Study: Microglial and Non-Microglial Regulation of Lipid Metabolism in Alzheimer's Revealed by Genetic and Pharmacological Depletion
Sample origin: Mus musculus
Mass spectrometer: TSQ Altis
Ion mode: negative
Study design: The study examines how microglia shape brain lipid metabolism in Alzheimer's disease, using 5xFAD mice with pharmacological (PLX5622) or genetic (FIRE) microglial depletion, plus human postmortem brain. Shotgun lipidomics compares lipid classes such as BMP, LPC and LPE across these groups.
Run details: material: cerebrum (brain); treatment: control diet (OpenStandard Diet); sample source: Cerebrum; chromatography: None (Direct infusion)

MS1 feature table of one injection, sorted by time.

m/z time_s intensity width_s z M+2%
717.9 11 5.1e4 4 - -
929.9 11 4.7e4 5 - -
814.0 11 4.0e4 5 - -
979.8 11 3.9e4 7 - -
976.9 11 3.9e4 3 - -
950.1 11 3.6e4 4 - -
583.4 11 3.3e4 4 - -
530.4 11 3.2e4 4 - -
901.5 11 3.1e4 6 - -
990.3 11 3.0e4 6 - -
786.5 12 1.5e5 4 1 -
798.6 12 1.2e5 4 - -
742.5 12 1.0e5 10 - -
644.6 12 9.4e4 5 - -
814.6 12 7.6e4 6 - -
660.7 12 6.9e4 3 - -
946.1 12 6.0e4 4 - -
681.0 12 5.8e4 7 - -
605.7 12 5.3e4 3 - -
964.3 12 5.2e4 3 - -
706.5 12 5.2e4 6 - -
960.3 12 4.8e4 13 - -
923.8 12 4.6e4 10 - -
675.8 12 4.3e4 5 - -
934.7 12 3.9e4 3 - -
715.0 12 3.6e4 4 - -
976.5 12 3.5e4 6 - -
864.6 12 1.1e5 5 - -
598.6 12 9.5e4 5 - -
958.6 12 8.3e4 2 1 -
735.1 12 7.8e4 6 - -
725.7 12 7.7e4 6 - -
621.9 12 6.6e4 4 - -
517.4 12 6.1e4 5 - -
606.7 12 6.1e4 7 - -
873.0 12 5.9e4 4 - -
704.3 12 5.7e4 4 - -
944.3 12 4.8e4 4 - -
898.5 12 4.8e4 3 - -
904.0 12 4.3e4 5 - -
952.4 12 2.7e4 7 - -
686.0 13 7.9e4 5 - -
672.0 13 5.7e4 6 - -
531.2 13 5.6e4 4 - -
703.3 13 4.8e4 2 - -
681.9 13 4.6e4 8 - -
510.1 13 3.3e4 10 - -
769.5 13 1.5e5 8 - -
734.0 13 8.5e4 4 - -
674.9 13 7.9e4 2 - -
694.9 13 5.1e4 7 - -
924.8 13 4.8e4 5 - -
929.1 13 4.6e4 5 - -
730.9 13 3.1e4 4 - -
668.7 14 1.0e5 3 - -
873.6 14 6.9e4 2 - -
650.5 14 6.3e4 11 - -
505.8 14 5.7e4 6 - -
994.8 14 5.5e4 2 - -
618.6 14 4.8e4 3 - -
916.5 14 4.7e4 6 - -
965.8 14 4.3e4 15 - -
931.1 14 3.4e4 4 - -
580.9 14 8.5e4 6 - -
683.0 14 8.4e4 3 - -
740.1 14 8.1e4 6 - -
918.3 14 7.8e4 3 - -
655.5 14 7.0e4 14 - -
663.2 14 6.3e4 7 - -
634.4 14 5.0e4 6 - -
928.2 14 4.9e4 6 - -
980.4 14 4.7e4 8 - -
758.9 14 4.0e4 3 - -
941.2 14 3.8e4 5 - -
850.3 15 9.3e4 6 - -
818.9 15 8.8e4 6 - -
854.6 15 8.7e4 9 - -
751.0 15 7.7e4 10 - -
697.2 15 7.0e4 3 - -
676.5 15 6.9e4 10 - -
622.9 15 6.2e4 12 - -
815.0 15 5.8e4 2 - -
867.9 15 5.7e4 4 - -
629.9 15 5.5e4 4 - -
783.9 15 5.5e4 3 - -
582.0 15 5.4e4 4 - -
993.4 15 5.0e4 11 1 -
595.3 15 4.3e4 2 - -
710.0 15 1.4e5 4 - -
674.7 15 8.7e4 4 - -
921.5 15 8.4e4 5 - -
718.2 15 8.0e4 2 - -
663.9 15 8.0e4 17 - -
733.5 15 6.7e4 14 - -
696.0 15 6.6e4 5 - -
571.4 15 6.3e4 6 - -
692.7 15 6.2e4 3 - -
612.9 15 6.2e4 4 - -
910.8 15 5.2e4 6 - -
975.4 15 5.0e4 3 - -
